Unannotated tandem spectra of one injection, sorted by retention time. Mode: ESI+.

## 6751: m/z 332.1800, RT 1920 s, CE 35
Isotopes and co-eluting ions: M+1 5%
strong (>30%): 201.0460 286.2687 314.2752
medium (5-30%): 156.0740 157.1484 166.0601 172.8629 185.1549 199.1648 203.1412 219.1526 227.0982 228.9171 277.8120 289.7589 294.3117 300.6950 307.9448 325.9371
weak (<5%): 154.0813 236.2519 270.3273 296.2734

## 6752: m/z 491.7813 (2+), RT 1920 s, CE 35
strong (>30%): 399.9026
medium (5-30%): 474.3361
weak (<5%): 456.2583 588.4288 798.5175

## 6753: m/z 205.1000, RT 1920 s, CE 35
strong (>30%): 188.0259

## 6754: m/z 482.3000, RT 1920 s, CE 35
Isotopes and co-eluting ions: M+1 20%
strong (>30%): 270.1433 284.1158 358.7221 473.0022
medium (5-30%): 173.0686 247.0329 280.1148 358.0891 447.2805 464.0947 465.0454
weak (<5%): 219.2606 248.1784 317.2361 334.2298 369.0069 379.7874 393.2587 399.3656 401.1794 403.6671 425.1445 435.9913 440.3673 444.4337 446.3363 470.4619 473.8641

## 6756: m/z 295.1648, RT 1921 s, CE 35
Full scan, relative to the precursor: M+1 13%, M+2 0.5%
strong (>30%): 181.9909 183.0918
medium (5-30%): 85.9007 249.1121 250.1366 277.1258 278.1132 287.7386
weak (<5%): 87.0344 165.1487 266.8606

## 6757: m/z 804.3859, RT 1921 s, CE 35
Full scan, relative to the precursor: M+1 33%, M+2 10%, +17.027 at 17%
strong (>30%): 561.2604
medium (5-30%): 327.2653 433.3389 462.2235 533.3368 543.2384 544.1874 590.6188 786.4411 787.3572
weak (<5%): 315.2248 362.2840 391.2129 445.2212 473.0062 516.4121 531.2427 540.2397 575.6167 639.6310 657.8049 671.4044 684.4818 738.9656 746.7469 769.5336 785.5449 788.4987

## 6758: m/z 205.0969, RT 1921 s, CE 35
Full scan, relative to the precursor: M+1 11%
strong (>30%): 188.1070

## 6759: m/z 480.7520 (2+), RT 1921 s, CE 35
strong (>30%): 357.7610 714.4134
medium (5-30%): 219.1836 247.0073 462.2522 463.1098 471.5363 472.4572
weak (<5%): 203.4916 246.0360 251.1055 280.1847 365.8098 376.6664 392.2734 458.3365 463.8803 565.4895 589.4644 599.7239 619.3814 813.1652

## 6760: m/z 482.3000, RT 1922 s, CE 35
strong (>30%): 270.2199 358.8893
medium (5-30%): 219.1627 247.1897 284.1693 358.1050 464.1811 465.0256 472.9449 473.9055
weak (<5%): 173.0634 248.0647 263.2372 274.2580 280.1148 342.7853 367.3541 389.3404 401.3455 408.3451 417.1907 418.2932 420.2489 426.3113 446.4023 447.1971 460.4667 467.4947

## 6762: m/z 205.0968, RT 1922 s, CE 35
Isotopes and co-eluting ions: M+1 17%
strong (>30%): 188.0312

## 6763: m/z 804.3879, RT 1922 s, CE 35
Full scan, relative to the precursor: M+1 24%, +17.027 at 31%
strong (>30%): 561.3511
medium (5-30%): 362.2211 433.0541 462.2459 473.1313 516.1371 543.1577 544.1914 658.2499 786.3345 787.3583
weak (<5%): 244.1840 327.2125 347.2400 372.3149 427.2910 429.1905 450.0488 526.3723 533.2730 557.3233 573.4241 588.4387 638.6144 639.4204 672.7986 674.5045 684.6848

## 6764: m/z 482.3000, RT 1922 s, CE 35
strong (>30%): 270.1160 358.8008
medium (5-30%): 247.1102 284.1762 358.0676 464.1743 465.1479 473.1798
weak (<5%): 173.1512 219.1055 280.1302 393.1339 443.2336 447.2005 470.2704 474.3279

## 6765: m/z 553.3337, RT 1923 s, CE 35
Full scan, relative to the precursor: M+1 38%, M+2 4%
strong (>30%): 341.3216
weak (<5%): 443.9861 535.4128 543.7396

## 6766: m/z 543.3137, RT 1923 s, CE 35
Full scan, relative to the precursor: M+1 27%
strong (>30%): 216.0793 245.1097 313.0985 426.2484 430.3306 525.3826 526.3826
medium (5-30%): 211.0320 295.1580 298.3654 299.1909 315.2291 333.2241 369.1562 398.3829 408.2385 409.3893 412.2197 413.3221 444.3340 497.3517 498.4601 508.3149 523.0964 524.4988 533.4764 534.3791 535.3366

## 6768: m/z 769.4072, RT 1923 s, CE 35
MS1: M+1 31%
strong (>30%): 557.3463
weak (<5%): 664.4927

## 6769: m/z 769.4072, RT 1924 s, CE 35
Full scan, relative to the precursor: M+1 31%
strong (>30%): 557.3581 558.3367 559.3270
weak (<5%): 665.4442

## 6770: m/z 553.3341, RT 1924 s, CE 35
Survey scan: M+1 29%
strong (>30%): 341.2290
weak (<5%): 444.1050 543.7216

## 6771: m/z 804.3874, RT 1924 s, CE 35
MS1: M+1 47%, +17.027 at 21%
strong (>30%): 561.2975
medium (5-30%): 433.3384 462.1613 533.2192 543.5032 544.2969 785.4897 786.3920 787.3467
weak (<5%): 244.2036 315.1626 327.3287 362.2079 372.2845 405.2960 472.3542 473.2858 516.3882 542.8264 633.1038 642.4902 658.2717

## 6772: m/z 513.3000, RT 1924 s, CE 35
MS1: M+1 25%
strong (>30%): 329.2173
medium (5-30%): 197.0620 344.3315 381.2314
weak (<5%): 235.1181 244.1349 253.1150 494.2091 495.3903 504.0601

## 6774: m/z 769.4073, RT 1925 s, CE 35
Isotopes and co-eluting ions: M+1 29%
strong (>30%): 557.3333
weak (<5%): 664.4624

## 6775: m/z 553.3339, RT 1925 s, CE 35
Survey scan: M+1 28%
strong (>30%): 341.2076

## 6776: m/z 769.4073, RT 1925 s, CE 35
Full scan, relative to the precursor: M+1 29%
strong (>30%): 557.3275 558.3283 559.3489
weak (<5%): 541.3240 665.4742 666.4761 753.4164

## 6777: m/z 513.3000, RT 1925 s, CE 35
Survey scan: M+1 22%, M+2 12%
strong (>30%): 329.1688
medium (5-30%): 197.0772 344.3721 381.2149
weak (<5%): 235.2109 253.1301 495.1495 504.4934

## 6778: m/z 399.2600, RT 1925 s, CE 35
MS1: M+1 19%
strong (>30%): 234.9777 244.2432 281.2739 283.9342 286.2489 288.3431 294.0857 295.3286 310.9932 314.2107 327.3071 333.1438 361.3069 378.1139 380.9093 389.7065 391.9993
medium (5-30%): 211.2396 224.7922 251.2624 268.3054 292.2731 376.1387

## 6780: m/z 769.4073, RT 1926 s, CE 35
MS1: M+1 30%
strong (>30%): 557.3486
weak (<5%): 664.5161

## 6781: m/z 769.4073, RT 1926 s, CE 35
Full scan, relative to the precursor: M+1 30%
strong (>30%): 557.2922 558.3326 559.3328
weak (<5%): 666.4439 753.4603

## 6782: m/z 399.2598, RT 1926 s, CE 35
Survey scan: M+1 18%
strong (>30%): 187.1274 213.0271 284.2807 286.2621 340.1309 355.2759 362.2233 376.0411 381.1481 386.9135 390.1957 391.1718
medium (5-30%): 136.1308 151.9084 185.9860 188.8953 207.9915 218.8125 239.9245 246.9309 256.2683 261.1778 300.1105 318.2158 339.4093 349.9923 372.9378 382.3831

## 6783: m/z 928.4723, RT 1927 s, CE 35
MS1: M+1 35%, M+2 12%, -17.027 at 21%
strong (>30%): 687.3846 910.5466
medium (5-30%): 540.3964 636.4141 653.4474 781.4429 911.5605
weak (<5%): 313.2689 412.3508 537.2316 635.7884 669.4616 670.3855 764.4185 893.6396

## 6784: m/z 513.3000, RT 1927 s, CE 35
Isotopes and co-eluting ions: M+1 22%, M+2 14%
strong (>30%): 329.1759
medium (5-30%): 197.0322 344.3091 381.2791
weak (<5%): 169.1397 253.1978 495.2066

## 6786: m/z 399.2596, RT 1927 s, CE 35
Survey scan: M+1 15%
strong (>30%): 187.0800 286.3101 371.0985 377.3157 381.1774 387.1796 389.7519
medium (5-30%): 168.2018 188.2159 227.1842 233.1921 235.0914 236.9388 241.2141 270.2851 285.2210 302.0364 311.0081 334.0096 334.6876 352.1635 354.2731 363.1322 365.1839 375.4182 392.8155
weak (<5%): 141.9374 271.1644

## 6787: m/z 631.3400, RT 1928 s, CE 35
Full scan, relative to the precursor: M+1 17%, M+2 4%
strong (>30%): 516.3796 518.3337 614.5330
medium (5-30%): 288.2113 403.3539 500.3390 613.6182
weak (<5%): 271.3008 382.2674 385.2988 417.3343 483.2726 499.4477 501.3981 552.4395 587.2931 596.3864 612.8616

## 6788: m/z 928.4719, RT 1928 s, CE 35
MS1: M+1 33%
strong (>30%): 687.4355 910.5903
medium (5-30%): 412.1461 540.3580 635.8124 636.4229 653.3938 781.4045
weak (<5%): 313.2284 537.2272 652.5030 669.3703 763.7770 764.5296 911.6695

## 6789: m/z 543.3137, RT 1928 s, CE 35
strong (>30%): 245.2048 426.2335 430.2725
medium (5-30%): 216.1076 299.1989 313.1714 315.1742 333.2415 408.2171 412.2934 444.3873 508.2599 525.3175 526.4093
weak (<5%): 211.0869 228.2546 298.0642 316.2442 358.1160 396.2983 398.3035 409.2866 413.3925 497.2933 522.9147 523.6982 524.6558 535.0117

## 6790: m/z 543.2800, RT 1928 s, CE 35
strong (>30%): 245.0986 426.3182 430.2944
medium (5-30%): 216.1074 298.1112 299.2828 313.1105 315.1342 333.1693 358.3118 398.3999 408.2367 412.2614 444.3442 525.3082 526.3441 533.8534
weak (<5%): 181.0934 210.9332 246.1736 316.3027 396.1458 413.1601 508.5115 521.0423 524.1023 534.8934

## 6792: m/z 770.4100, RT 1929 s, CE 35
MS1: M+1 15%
strong (>30%): 557.3773 558.3398
weak (<5%): 665.4808

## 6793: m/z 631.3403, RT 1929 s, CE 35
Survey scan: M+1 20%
strong (>30%): 516.4169 518.3648 614.4127
medium (5-30%): 288.2484 403.4526 417.3331 500.4710 613.3760
weak (<5%): 269.1237 271.1806 483.2983 499.7554 501.3560 552.4824 587.5478 596.3846 621.8463

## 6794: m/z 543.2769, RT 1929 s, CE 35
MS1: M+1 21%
strong (>30%): 245.1077
medium (5-30%): 215.9924 299.2044 313.1548 426.3059 430.3210 444.2038 525.3839 526.3686
weak (<5%): 210.9654 229.1994 246.2138 315.2741 333.2354 343.2051 358.2258 398.2360 408.3790 409.4508 412.2769 413.2262 478.2374 497.4586 508.3239 522.8378 523.4819 533.6484 534.4137

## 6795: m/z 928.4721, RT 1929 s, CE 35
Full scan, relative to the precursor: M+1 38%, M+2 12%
strong (>30%): 687.3658 910.4834
medium (5-30%): 412.1863 540.4315 636.3129 653.2962 781.4785 911.4202
weak (<5%): 313.2038 537.2957 554.3014 669.3411 670.3626 763.5587 764.4325 893.6334

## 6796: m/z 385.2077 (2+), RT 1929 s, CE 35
strong (>30%): 376.6235 556.4375 557.4181
medium (5-30%): 173.0472 212.9130 214.9992 286.2079 326.4917 332.6523 357.2943 362.8596 367.1772 368.2166 369.8991 375.5986 377.5293 396.3294 421.8945 470.0483 487.3610 523.7730 539.4395 540.4141 558.6109 639.5146 664.3419 665.5523 671.4712

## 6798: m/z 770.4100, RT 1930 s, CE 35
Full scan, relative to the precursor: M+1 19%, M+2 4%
strong (>30%): 557.3481 558.3276
weak (<5%): 664.4119

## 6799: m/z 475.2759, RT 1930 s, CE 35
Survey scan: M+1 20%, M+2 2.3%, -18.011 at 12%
strong (>30%): 231.0176 249.0276 356.1982 457.2255
medium (5-30%): 213.1221 227.0797
weak (<5%): 199.2233

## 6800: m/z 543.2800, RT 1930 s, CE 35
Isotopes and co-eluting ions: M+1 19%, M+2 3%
strong (>30%): 245.1044
medium (5-30%): 299.1498 426.3354 430.2690 525.3787
weak (<5%): 216.1360 298.1876 313.1159 315.0885 333.1829 358.1898 398.2450 408.3439 412.2314 413.2028 444.3442 523.4525 526.3859 533.7662

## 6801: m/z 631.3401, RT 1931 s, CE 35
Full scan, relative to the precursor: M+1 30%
strong (>30%): 516.3926 518.3504 614.4246
medium (5-30%): 288.2912 403.3425 500.3511 613.4701
weak (<5%): 251.1212 269.1532 344.2995 382.2532 385.2397 417.3879 483.3726 499.4026 501.2655 587.3713 596.3504 612.4947 621.6454 622.3262

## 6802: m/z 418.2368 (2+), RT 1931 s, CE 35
strong (>30%): 609.4064
medium (5-30%): 199.1342 227.0901 400.2983 409.3218
weak (<5%): 304.1803 314.2245 399.4656 401.2797 435.3947 522.3815

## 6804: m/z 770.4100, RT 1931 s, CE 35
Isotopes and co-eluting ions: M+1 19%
strong (>30%): 557.3650 558.3460

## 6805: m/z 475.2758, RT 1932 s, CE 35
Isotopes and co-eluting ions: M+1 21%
strong (>30%): 231.1295 249.0308 356.1879 457.2947
medium (5-30%): 213.0667 227.1047
weak (<5%): 199.1289

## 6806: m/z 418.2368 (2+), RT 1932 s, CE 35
strong (>30%): 409.2912 609.3937
medium (5-30%): 199.1277 227.0480 400.2240
weak (<5%): 399.3298 401.1617 522.4648

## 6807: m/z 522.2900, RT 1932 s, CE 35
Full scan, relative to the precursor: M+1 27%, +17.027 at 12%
strong (>30%): 260.2375 414.1553 504.3036
medium (5-30%): 242.1690 348.1859 357.3046 359.0222 375.2905 376.2117 415.0557 486.3568 487.2564 505.4041 512.7890
weak (<5%): 243.2759 294.2631 330.2240 331.1707 339.3256 340.3268 422.8315 513.6157

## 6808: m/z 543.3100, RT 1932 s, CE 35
strong (>30%): 245.1096
medium (5-30%): 299.1702 426.2198 430.3611 525.3174
weak (<5%): 216.0596 281.2018 313.1660 333.2449 358.3206 412.2947 444.3331 523.0025 526.1838

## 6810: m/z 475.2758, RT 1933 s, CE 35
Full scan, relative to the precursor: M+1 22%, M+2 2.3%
strong (>30%): 231.0151 249.0797 356.2149 457.2385
medium (5-30%): 213.0559 227.1018
weak (<5%): 199.1459 439.1791

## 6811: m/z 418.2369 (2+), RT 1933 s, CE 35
strong (>30%): 609.3852
medium (5-30%): 199.0375 227.0423 400.2853 409.3044
weak (<5%): 399.3771 522.3825 573.4199

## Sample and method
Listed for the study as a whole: food metagenome, blank sample
Acquired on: LTQ-FT (Thermo Fisher Scientific)
Sample: food: Natto; organism: food metagenome
Project: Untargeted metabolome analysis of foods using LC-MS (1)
